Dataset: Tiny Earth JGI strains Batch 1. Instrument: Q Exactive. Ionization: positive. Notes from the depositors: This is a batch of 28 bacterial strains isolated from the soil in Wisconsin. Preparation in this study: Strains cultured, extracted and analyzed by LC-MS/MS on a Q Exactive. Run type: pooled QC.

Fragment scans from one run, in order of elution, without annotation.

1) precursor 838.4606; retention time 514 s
data <- data.frame(mz = c(70.0669, 229.1580, 344.1863, 120.0828, 86.0983, 217.1368, 227.1060, 183.1521, 215.1423, 169.1362, 155.0839, 199.1108, 72.0825, 226.1220, 110.0733, 245.1322, 115.0886, 84.0462),
  intensity = c(100, 13, 12, 12, 11, 10, 10, 8, 8, 8, 8, 7, 7, 7, 6, 6, 5, 5))

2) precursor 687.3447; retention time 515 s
data <- data.frame(mz = c(70.0668, 120.0828, 72.0824, 110.0732, 86.0982, 84.0462, 101.0728, 56.0511, 104.0548, 229.1578, 115.0886, 98.0619, 71.0702, 226.1217, 183.1520, 217.1366, 244.1324, 344.1847),
  intensity = c(100, 15, 12, 11, 10, 7, 6, 5, 5, 5, 5, 5, 4, 4, 4, 4, 4, 3))

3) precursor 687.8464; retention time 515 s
data <- data.frame(mz = c(70.0668, 120.0827, 72.0824, 110.0732, 86.0982, 84.0461, 101.0728, 229.1577, 115.0885, 104.0547, 98.0619, 56.0511, 226.1217, 71.0701, 183.1519, 217.1365, 244.1323, 344.1852),
  intensity = c(100, 16, 13, 11, 10, 8, 6, 5, 5, 5, 5, 5, 5, 4, 4, 4, 4, 4))

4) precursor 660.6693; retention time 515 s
data <- data.frame(mz = c(70.0668, 120.0828, 72.0824, 86.0982, 110.0732, 84.0462, 101.0728, 229.1578, 104.0547, 115.0886, 56.0511, 71.0701, 226.1217, 183.1519, 98.0619, 217.1366, 244.1323, 344.1847),
  intensity = c(100, 16, 14, 11, 10, 7, 6, 6, 5, 5, 5, 5, 4, 4, 4, 4, 4, 4))

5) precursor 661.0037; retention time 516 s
data <- data.frame(mz = c(70.0668, 120.0828, 72.0825, 86.0982, 110.0733, 229.1580, 226.1219, 101.0729, 84.0462, 217.1367, 104.0548, 244.1326, 183.1520, 344.1861, 115.0886, 227.1060, 56.0511, 71.0702),
  intensity = c(100, 18, 13, 12, 10, 8, 7, 7, 6, 6, 6, 6, 6, 6, 5, 5, 4, 4))

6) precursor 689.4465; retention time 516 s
data <- data.frame(mz = c(70.0668, 120.0827, 72.0824, 110.0732, 86.0982, 84.0462, 101.0728, 229.1577, 115.0885, 104.0547, 98.0619, 56.0511, 217.1365, 344.1851, 226.1217, 227.1057, 244.1324, 71.0701),
  intensity = c(100, 17, 13, 11, 10, 7, 6, 5, 5, 5, 5, 5, 5, 5, 5, 4, 4, 4))

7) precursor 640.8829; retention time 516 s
data <- data.frame(mz = c(70.0668, 120.0826, 72.0824, 86.0981, 110.0731, 229.1576, 84.0461, 217.1364, 226.1216, 344.1855, 183.1518, 244.1323, 101.0727, 227.1057, 115.0885, 104.0546, 215.1420, 136.0776),
  intensity = c(100, 17, 16, 12, 10, 9, 7, 7, 7, 6, 6, 6, 6, 6, 5, 5, 5, 5))

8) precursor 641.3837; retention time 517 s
data <- data.frame(mz = c(70.0667, 120.0826, 72.0823, 86.0981, 110.0731, 229.1575, 84.0461, 344.1851, 226.1215, 217.1363, 101.0727, 183.1517, 227.1055, 244.1321, 104.0546, 115.0884, 71.0700, 136.0776),
  intensity = c(100, 17, 15, 12, 11, 8, 7, 6, 6, 6, 6, 5, 5, 5, 5, 5, 4, 4))

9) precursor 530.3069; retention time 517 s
data <- data.frame(mz = c(70.0671, 229.1587, 86.0985, 72.0827, 120.0832, 110.0736, 230.1175, 344.1873, 116.0730, 217.1374, 155.0843, 428.2212, 183.1526, 244.1335, 136.0782, 215.1429, 245.1329, 226.1226),
  intensity = c(100, 25, 15, 14, 14, 13, 13, 11, 9, 8, 8, 7, 7, 7, 7, 7, 6, 6))

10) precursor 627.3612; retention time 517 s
data <- data.frame(mz = c(70.0668, 72.0823, 120.0826, 86.0981, 110.0731, 136.0776, 229.1576, 183.1518, 217.1365, 84.0461, 230.1165, 344.1852, 226.1216, 71.0701, 101.0727, 244.1322, 155.0837, 227.1057),
  intensity = c(100, 14, 14, 11, 8, 7, 7, 6, 6, 6, 6, 5, 5, 4, 4, 4, 4, 4))

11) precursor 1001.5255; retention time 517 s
data <- data.frame(mz = c(70.0670, 120.0830, 183.1523, 337.2287, 226.1223, 86.0984, 155.0841, 217.1371, 229.1584, 245.1323, 230.1173, 428.2206, 365.2240, 110.0734, 233.1322, 136.0780, 101.0730, 261.1276),
  intensity = c(100, 25, 20, 17, 16, 16, 16, 15, 15, 14, 13, 11, 10, 10, 10, 9, 9, 8))

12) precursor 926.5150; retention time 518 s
data <- data.frame(mz = c(70.0669, 120.0829, 183.1522, 169.1363, 155.0840, 86.0983, 215.1425, 337.2284, 217.1370, 226.1221, 245.1321, 229.1582, 136.0779, 230.1171, 365.2237, 244.1329, 428.2204, 101.0729),
  intensity = c(100, 18, 17, 16, 16, 14, 13, 13, 12, 10, 10, 9, 8, 8, 8, 7, 7, 7))

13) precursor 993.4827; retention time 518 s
data <- data.frame(mz = c(70.0669, 183.1523, 120.0830, 155.0841, 337.2286, 217.1371, 226.1222, 86.0983, 245.1322, 230.1172, 229.1583, 136.0780, 365.2238, 233.1322, 428.2206, 101.0730, 110.0734, 261.1275),
  intensity = c(100, 22, 22, 21, 18, 17, 15, 14, 12, 12, 12, 12, 11, 9, 9, 8, 8, 8))

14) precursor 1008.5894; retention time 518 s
data <- data.frame(mz = c(70.0670, 120.0830, 183.1524, 226.1224, 337.2287, 155.0842, 217.1372, 230.1173, 86.0984, 245.1323, 229.1585, 365.2240, 428.2208, 101.0730, 594.3339, 136.0780, 252.1383, 110.0734),
  intensity = c(100, 24, 21, 21, 20, 18, 17, 15, 15, 14, 14, 13, 12, 10, 10, 10, 9, 9))

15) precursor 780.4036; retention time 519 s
data <- data.frame(mz = c(70.0668, 120.0828, 110.0732, 72.0825, 86.0982, 84.0462, 344.1858, 101.0729, 226.1219, 229.1579, 227.1060, 217.1367, 115.0886, 183.1520, 71.0702, 215.1422, 199.1107, 98.0619),
  intensity = c(100, 13, 11, 11, 8, 7, 6, 6, 6, 6, 6, 5, 5, 5, 5, 5, 4, 4))

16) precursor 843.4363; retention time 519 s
data <- data.frame(mz = c(70.0669, 344.1862, 120.0828, 217.1368, 227.1060, 86.0982, 226.1220, 215.1423, 199.1108, 169.1362, 183.1521, 155.0839, 72.0825, 245.1321, 229.1580, 101.0729, 115.0886, 110.0733),
  intensity = c(100, 13, 12, 12, 11, 10, 9, 9, 8, 8, 7, 7, 7, 7, 6, 5, 5, 5))

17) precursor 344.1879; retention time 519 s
data <- data.frame(mz = c(70.0668, 72.0824, 230.1165, 229.1577, 116.0725, 86.0981, 110.0731, 120.0827, 118.0882, 251.1534, 71.0701, 136.0777, 217.1365, 84.0461, 244.1322, 215.1419, 344.1850, 223.1583),
  intensity = c(100, 27, 22, 19, 17, 15, 11, 8, 7, 5, 4, 4, 4, 4, 4, 3, 3, 3))

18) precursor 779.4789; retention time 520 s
data <- data.frame(mz = c(70.0668, 120.0827, 110.0732, 72.0824, 344.1857, 227.1058, 86.0982, 217.1366, 226.1217, 84.0461, 199.1106, 101.0728, 229.1578, 115.0885, 215.1420, 183.1519, 71.0701, 169.1360),
  intensity = c(100, 13, 11, 10, 9, 8, 8, 7, 6, 6, 6, 6, 6, 5, 5, 5, 4, 4))

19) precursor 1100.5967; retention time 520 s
data <- data.frame(mz = c(183.1524, 155.0841, 337.2288, 230.1173, 226.1224, 120.0830, 217.1372, 365.2241, 594.3340, 86.0984, 229.1585, 245.1323, 252.1383, 136.0780, 428.2208, 233.1323, 101.0730, 261.1276),
  intensity = c(100, 92, 91, 68, 66, 59, 56, 55, 51, 44, 43, 41, 40, 40, 39, 38, 36, 33))

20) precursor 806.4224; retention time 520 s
data <- data.frame(mz = c(70.0668, 344.1858, 227.1058, 217.1366, 120.0827, 199.1106, 72.0824, 86.0982, 110.0732, 245.1318, 215.1421, 226.1218, 169.1360, 115.0885, 101.0728, 84.0461, 229.1215, 71.0701),
  intensity = c(100, 17, 14, 11, 11, 10, 9, 7, 6, 5, 5, 5, 5, 5, 5, 4, 4, 4))

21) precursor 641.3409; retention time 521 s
data <- data.frame(mz = c(70.0668, 120.0827, 72.0824, 86.0981, 344.1850, 110.0731, 227.1056, 217.1364, 229.1576, 84.0461, 101.0728, 71.0701, 183.1518, 115.0885, 245.1319, 199.1105, 226.1216, 136.0776),
  intensity = c(100, 14, 13, 10, 10, 9, 8, 8, 6, 6, 5, 4, 4, 4, 4, 4, 4, 4))

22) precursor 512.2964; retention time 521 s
data <- data.frame(mz = c(70.0668, 110.0731, 86.0981, 72.0824, 229.1576, 120.0827, 230.1165, 116.0725, 344.1849, 136.0776, 217.1364, 183.1518, 251.1533, 71.0701, 223.1583, 84.0461, 227.1056, 245.1317),
  intensity = c(100, 19, 14, 14, 12, 11, 8, 8, 7, 6, 6, 5, 5, 5, 4, 4, 4, 4))

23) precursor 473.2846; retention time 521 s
data <- data.frame(mz = c(70.0668, 72.0824, 86.0981, 110.0731, 229.1577, 230.1165, 120.0827, 344.1853, 116.0725, 217.1365, 136.0776, 251.1534, 183.1518, 227.1057, 245.1317, 71.0701, 223.1583, 84.0461),
  intensity = c(100, 16, 15, 15, 14, 12, 11, 10, 9, 7, 7, 6, 5, 5, 5, 4, 4, 4))

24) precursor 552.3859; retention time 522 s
data <- data.frame(mz = c(70.0668, 72.0824, 86.0982, 120.0827, 229.1576, 230.1165, 344.1849, 217.1365, 136.0777, 116.0725, 227.1057, 110.0732, 84.0461, 71.0701, 183.1518, 245.1318, 155.0837, 215.1419),
  intensity = c(100, 13, 11, 9, 8, 6, 6, 6, 5, 5, 5, 5, 5, 4, 4, 3, 3, 3))

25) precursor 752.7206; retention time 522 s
data <- data.frame(mz = c(70.0668, 344.1859, 120.0828, 227.1059, 110.0732, 72.0825, 217.1367, 199.1107, 86.0982, 229.1579, 84.0462, 101.0728, 115.0886, 226.1219, 71.0701, 245.1320, 183.1520, 215.1422),
  intensity = c(100, 14, 13, 11, 11, 10, 9, 8, 7, 7, 6, 5, 5, 5, 5, 5, 4, 4))

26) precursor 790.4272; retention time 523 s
data <- data.frame(mz = c(70.0668, 344.1855, 227.1057, 120.0827, 217.1366, 72.0824, 199.1106, 110.0732, 86.0982, 229.1577, 84.0461, 71.0701, 245.1317, 215.1420, 115.0885, 183.1519, 229.1214, 101.0728),
  intensity = c(100, 15, 12, 10, 9, 8, 8, 8, 6, 5, 4, 4, 4, 4, 4, 4, 4, 4))

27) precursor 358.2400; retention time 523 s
data <- data.frame(mz = c(70.0668, 72.0824, 110.0732, 86.0982, 229.1577, 116.0725, 230.1165, 251.1533, 120.0827, 118.0882, 217.1365, 71.0701, 344.1848, 84.0461, 223.1583, 136.0777, 227.1057, 143.1200),
  intensity = c(100, 31, 14, 12, 12, 11, 11, 6, 6, 5, 5, 4, 4, 4, 4, 4, 3, 3))

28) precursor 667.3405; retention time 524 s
data <- data.frame(mz = c(70.0668, 120.0827, 344.1844, 72.0824, 227.1056, 110.0732, 217.1365, 86.0982, 229.1575, 199.1105, 71.0701, 84.0462, 245.1312, 115.0885, 101.0728, 183.1519, 56.0511, 98.0619),
  intensity = c(100, 11, 11, 10, 9, 8, 8, 7, 5, 5, 5, 5, 4, 4, 3, 3, 3, 3))

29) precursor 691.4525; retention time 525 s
data <- data.frame(mz = c(70.0667, 344.1850, 227.1055, 217.1364, 72.0823, 120.0826, 199.1104, 110.0731, 229.1575, 86.0981, 245.1312, 71.0700, 84.0461, 183.1517, 229.1212, 115.0884, 101.0727, 98.0618),
  intensity = c(100, 14, 13, 11, 9, 9, 7, 7, 6, 6, 5, 4, 4, 3, 3, 3, 3, 3))

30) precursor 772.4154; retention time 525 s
data <- data.frame(mz = c(70.0668, 344.1855, 227.1057, 217.1365, 199.1106, 120.0827, 110.0732, 72.0824, 229.1577, 86.0982, 245.1317, 229.1214, 84.0461, 71.0701, 183.1519, 115.0885, 215.1420, 226.1217),
  intensity = c(100, 21, 15, 11, 11, 10, 10, 8, 8, 5, 5, 5, 4, 4, 4, 4, 3, 3))

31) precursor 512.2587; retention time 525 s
data <- data.frame(mz = c(70.0668, 110.0732, 344.1856, 86.0982, 229.1578, 72.0824, 230.1167, 251.1535, 120.0828, 223.1585, 217.1367, 227.1058, 116.0726, 136.0778, 183.1520, 245.1318, 178.1366, 71.0701),
  intensity = c(100, 34, 13, 13, 13, 12, 11, 10, 10, 9, 9, 8, 7, 7, 7, 5, 5, 4))

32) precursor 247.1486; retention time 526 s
data <- data.frame(mz = c(70.0669, 72.0824, 230.1168, 229.1580, 118.0883, 116.0726, 110.0733, 86.0982, 143.1201, 217.1368, 120.0828, 102.0569, 227.1060, 223.1586, 245.1320, 171.1154, 71.0702, 84.0462),
  intensity = c(100, 41, 26, 23, 16, 14, 11, 10, 7, 5, 5, 5, 5, 5, 4, 4, 4, 3))

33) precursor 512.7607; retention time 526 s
data <- data.frame(mz = c(70.0668, 110.0732, 86.0982, 229.1577, 344.1852, 72.0824, 230.1165, 120.0827, 251.1534, 223.1584, 217.1365, 227.1057, 116.0725, 136.0777, 183.1519, 245.1318, 71.0701, 178.1365),
  intensity = c(100, 29, 12, 11, 11, 10, 10, 9, 8, 8, 7, 7, 6, 6, 5, 4, 4, 4))

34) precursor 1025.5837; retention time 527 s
data <- data.frame(mz = c(183.1519, 155.0838, 337.2280, 230.1168, 365.2232, 120.0828, 252.1378, 594.3326, 217.1367, 136.0778, 233.1317, 1001.5211, 245.1318, 261.1270, 229.1580, 86.0982, 344.1861, 1002.5240),
  intensity = c(100, 90, 89, 77, 51, 47, 41, 40, 39, 37, 36, 34, 29, 29, 25, 25, 22, 20))

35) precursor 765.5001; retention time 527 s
data <- data.frame(mz = c(70.0667, 344.1852, 227.1056, 217.1364, 120.0826, 199.1105, 110.0731, 72.0823, 229.1576, 86.0981, 245.1317, 183.1518, 229.1213, 71.0700, 84.0461, 115.0884, 215.1419, 155.0837),
  intensity = c(100, 19, 15, 11, 10, 10, 10, 8, 8, 5, 5, 5, 5, 5, 4, 4, 3, 3))

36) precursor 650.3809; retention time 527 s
data <- data.frame(mz = c(70.0668, 344.1853, 227.1057, 217.1365, 120.0827, 72.0824, 229.1576, 110.0731, 86.0981, 199.1105, 245.1314, 183.1518, 71.0701, 84.0461, 244.1323, 115.0885, 229.1214, 215.1420),
  intensity = c(100, 20, 16, 13, 11, 10, 10, 8, 8, 8, 7, 5, 5, 4, 4, 4, 3, 3))

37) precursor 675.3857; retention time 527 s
data <- data.frame(mz = c(70.0667, 344.1850, 227.1055, 217.1364, 120.0826, 72.0823, 110.0731, 229.1575, 199.1105, 86.0981, 245.1313, 71.0700, 183.1518, 84.0461, 115.0884, 229.1213, 101.0727, 215.1418),
  intensity = c(100, 14, 13, 10, 10, 9, 9, 8, 7, 7, 5, 4, 4, 4, 3, 3, 3, 3))

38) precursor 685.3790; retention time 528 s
data <- data.frame(mz = c(70.0668, 227.1056, 344.1849, 217.1364, 72.0824, 120.0827, 110.0731, 199.1105, 229.1576, 86.0981, 245.1313, 71.0701, 183.1518, 84.0461, 229.1213, 115.0885, 215.1419, 244.1322),
  intensity = c(100, 13, 11, 11, 9, 9, 8, 7, 7, 6, 5, 4, 4, 4, 3, 3, 3, 3))

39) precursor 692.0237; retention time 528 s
data <- data.frame(mz = c(70.0668, 344.1851, 227.1056, 217.1364, 120.0827, 72.0824, 199.1105, 110.0731, 229.1576, 86.0981, 245.1313, 71.0701, 183.1518, 84.0461, 244.1322, 115.0885, 229.1213, 215.1419),
  intensity = c(100, 15, 14, 12, 10, 9, 8, 8, 7, 6, 6, 4, 4, 4, 3, 3, 3, 3))

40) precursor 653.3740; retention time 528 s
data <- data.frame(mz = c(70.0668, 344.1847, 227.1058, 72.0825, 120.0828, 217.1366, 86.0982, 110.0732, 229.1578, 199.1107, 245.1315, 71.0702, 84.0462, 183.1519, 244.1324, 115.0886, 136.0778, 101.0729),
  intensity = c(100, 13, 11, 10, 9, 8, 8, 7, 7, 5, 4, 4, 4, 3, 3, 3, 3, 2))

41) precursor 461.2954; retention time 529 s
data <- data.frame(mz = c(70.0670, 230.1172, 110.0734, 344.1866, 251.1541, 229.1583, 86.0984, 72.0826, 223.1589, 116.0728, 217.1371, 120.0830, 183.1523, 245.1324, 227.1063, 136.0780, 244.1330, 155.0840),
  intensity = c(100, 30, 26, 21, 16, 15, 13, 13, 12, 11, 10, 9, 8, 8, 8, 7, 5, 5))

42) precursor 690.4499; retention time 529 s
data <- data.frame(mz = c(70.0669, 344.1866, 227.1062, 217.1370, 229.1582, 199.1110, 120.0829, 245.1321, 72.0826, 110.0733, 588.3110, 86.0983, 244.1329, 183.1522, 345.1900, 229.1218, 215.1424, 226.1221),
  intensity = c(100, 33, 25, 19, 13, 12, 12, 11, 9, 8, 8, 7, 7, 6, 6, 5, 5, 5))

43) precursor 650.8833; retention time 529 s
data <- data.frame(mz = c(70.0668, 344.1848, 227.1056, 72.0824, 120.0827, 217.1365, 110.0732, 86.0982, 229.1576, 199.1105, 245.1313, 71.0701, 84.0461, 183.1519, 244.1321, 115.0885, 215.1419, 101.0728),
  intensity = c(100, 14, 12, 10, 10, 9, 8, 8, 8, 6, 5, 5, 4, 4, 4, 3, 3, 3))

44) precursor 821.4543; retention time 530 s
data <- data.frame(mz = c(70.0668, 344.1856, 227.1057, 217.1366, 199.1106, 120.0827, 72.0824, 183.1519, 245.1318, 155.0837, 86.0981, 229.1214, 71.0701, 215.1420, 169.1360, 115.0885, 244.1324, 110.0732),
  intensity = c(100, 20, 15, 13, 11, 10, 7, 6, 6, 6, 6, 5, 5, 5, 4, 4, 3, 3))

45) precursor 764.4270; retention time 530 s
data <- data.frame(mz = c(70.0667, 344.1851, 227.1055, 110.0731, 217.1364, 120.0826, 199.1104, 72.0823, 229.1575, 86.0981, 71.0700, 245.1317, 183.1518, 84.0461, 229.1212, 115.0884, 215.1419, 101.0727),
  intensity = c(100, 14, 12, 10, 9, 9, 8, 8, 8, 6, 4, 4, 4, 4, 4, 3, 3, 3))

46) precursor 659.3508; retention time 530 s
data <- data.frame(mz = c(70.0668, 344.1852, 227.1056, 217.1364, 72.0823, 120.0827, 229.1576, 86.0981, 110.0731, 199.1105, 245.1314, 71.0700, 183.1518, 84.0461, 244.1322, 215.1419, 230.1162, 226.1216),
  intensity = c(100, 15, 14, 11, 10, 10, 10, 8, 8, 7, 6, 5, 5, 4, 4, 4, 4, 3))

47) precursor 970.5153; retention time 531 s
data <- data.frame(mz = c(70.0669, 183.1521, 155.0839, 337.2282, 230.1170, 120.0828, 365.2234, 217.1368, 136.0779, 229.1581, 252.1379, 245.1320, 86.0982, 233.1319, 594.3328, 261.1272, 226.1220, 72.0825),
  intensity = c(100, 31, 28, 28, 19, 17, 17, 16, 13, 12, 12, 12, 11, 11, 10, 9, 8, 7))

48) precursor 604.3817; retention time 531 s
data <- data.frame(mz = c(70.0668, 72.0824, 86.0982, 229.1577, 230.1165, 120.0827, 217.1365, 227.1057, 344.1852, 136.0777, 110.0732, 183.1519, 71.0701, 245.1314, 199.1106, 84.0461, 116.0725, 155.0837),
  intensity = c(100, 12, 10, 10, 9, 8, 8, 8, 8, 6, 5, 5, 4, 4, 4, 4, 3, 3))

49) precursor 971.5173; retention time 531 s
data <- data.frame(mz = c(70.0669, 183.1521, 155.0839, 337.2281, 230.1169, 120.0829, 217.1369, 365.2234, 136.0778, 229.1581, 86.0983, 252.1380, 245.1320, 233.1319, 594.3328, 261.1272, 226.1220, 72.0825),
  intensity = c(100, 31, 27, 26, 18, 17, 16, 16, 13, 12, 12, 11, 11, 10, 9, 9, 8, 7))

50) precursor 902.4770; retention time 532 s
data <- data.frame(mz = c(70.0669, 155.0839, 183.1521, 169.1362, 337.2281, 120.0828, 229.1581, 215.1423, 217.1368, 86.0982, 230.1169, 365.2234, 245.1319, 136.0778, 226.1220, 252.1379, 72.0825, 233.1319),
  intensity = c(100, 18, 17, 17, 15, 15, 14, 13, 12, 12, 12, 10, 9, 9, 7, 7, 6, 6))

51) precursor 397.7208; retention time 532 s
data <- data.frame(mz = c(70.0668, 72.0824, 110.0732, 230.1166, 86.0982, 229.1577, 116.0725, 251.1534, 120.0827, 223.1584, 136.0777, 217.1366, 71.0701, 84.0462, 344.1852, 183.1519, 118.0882, 227.1058),
  intensity = c(100, 28, 22, 17, 13, 12, 11, 10, 7, 7, 5, 5, 5, 4, 4, 4, 3, 3))

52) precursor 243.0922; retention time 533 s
data <- data.frame(mz = c(70.0670, 230.1173, 229.1585, 72.0826, 116.0728, 118.0885, 86.0984, 110.0735, 243.0916, 223.1591, 143.1203, 227.1064, 102.0571, 171.1157, 217.1372, 71.0703, 120.0830, 230.1619),
  intensity = c(100, 31, 31, 29, 21, 19, 13, 13, 9, 6, 5, 5, 5, 5, 4, 4, 4, 3))

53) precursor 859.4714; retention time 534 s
data <- data.frame(mz = c(70.0668, 344.1858, 227.1058, 217.1366, 120.0827, 199.1106, 86.0982, 229.1578, 215.1421, 72.0824, 169.1360, 245.1317, 183.1519, 155.0837, 229.1215, 71.0701, 226.1218, 115.0885),
  intensity = c(100, 14, 13, 12, 10, 10, 7, 7, 6, 6, 6, 6, 6, 5, 5, 5, 4, 4))

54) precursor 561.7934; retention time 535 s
data <- data.frame(mz = c(70.0668, 72.0823, 230.1165, 86.0981, 229.1577, 120.0827, 136.0777, 217.1365, 116.0725, 183.1518, 227.1057, 84.0461, 344.1853, 110.0732, 71.0701, 215.1420, 155.0837, 245.1316),
  intensity = c(100, 14, 13, 12, 11, 9, 8, 7, 7, 6, 5, 5, 5, 5, 4, 4, 4, 3))

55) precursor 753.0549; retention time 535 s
data <- data.frame(mz = c(70.0669, 229.1582, 344.1864, 120.0829, 110.0733, 227.1062, 72.0825, 217.1370, 86.0983, 199.1109, 215.1424, 183.1522, 226.1221, 245.1323, 101.0730, 115.0887, 84.0463, 71.0702),
  intensity = c(100, 16, 14, 13, 13, 12, 10, 10, 9, 7, 7, 6, 6, 6, 5, 5, 5, 5))

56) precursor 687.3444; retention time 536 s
data <- data.frame(mz = c(70.0668, 120.0827, 229.1576, 72.0824, 86.0981, 110.0731, 344.1852, 227.1057, 217.1365, 183.1518, 215.1419, 84.0461, 226.1216, 71.0701, 101.0727, 115.0885, 245.1317, 199.1105),
  intensity = c(100, 12, 11, 11, 11, 10, 9, 8, 7, 5, 5, 5, 5, 4, 4, 4, 4, 4))

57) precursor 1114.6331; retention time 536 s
data <- data.frame(mz = c(183.1522, 337.2285, 155.0840, 120.0830, 230.1172, 217.1370, 365.2238, 594.3336, 245.1321, 136.0780, 86.0983, 252.1382, 233.1321, 229.1583, 261.1274, 101.0730, 226.1222, 169.1363),
  intensity = c(100, 97, 86, 71, 68, 68, 63, 61, 55, 47, 46, 42, 39, 36, 35, 31, 30, 29))

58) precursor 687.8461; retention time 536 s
data <- data.frame(mz = c(70.0669, 72.0825, 120.0829, 86.0983, 110.0733, 229.1579, 344.1844, 227.1059, 217.1367, 84.0462, 71.0702, 101.0729, 115.0886, 183.1520, 215.1422, 226.1218, 136.0778, 98.0620),
  intensity = c(100, 11, 11, 10, 9, 8, 6, 5, 5, 5, 4, 4, 4, 4, 4, 3, 3, 3))

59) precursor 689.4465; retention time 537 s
data <- data.frame(mz = c(70.0670, 229.1584, 344.1868, 120.0830, 227.1064, 217.1371, 110.0734, 72.0826, 86.0984, 215.1426, 226.1223, 183.1523, 245.1324, 230.1171, 244.1331, 199.1111, 101.0730, 115.0888),
  intensity = c(100, 19, 17, 14, 12, 12, 11, 11, 11, 9, 9, 8, 8, 7, 6, 6, 5, 5))

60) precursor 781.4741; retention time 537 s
data <- data.frame(mz = c(70.0668, 120.0828, 110.0732, 229.1578, 72.0824, 86.0982, 344.1856, 217.1367, 227.1059, 84.0462, 101.0728, 215.1421, 183.1520, 115.0886, 226.1218, 71.0701, 199.1107, 245.1318),
  intensity = c(100, 14, 13, 11, 10, 9, 9, 7, 7, 6, 5, 5, 5, 5, 5, 5, 5, 4))
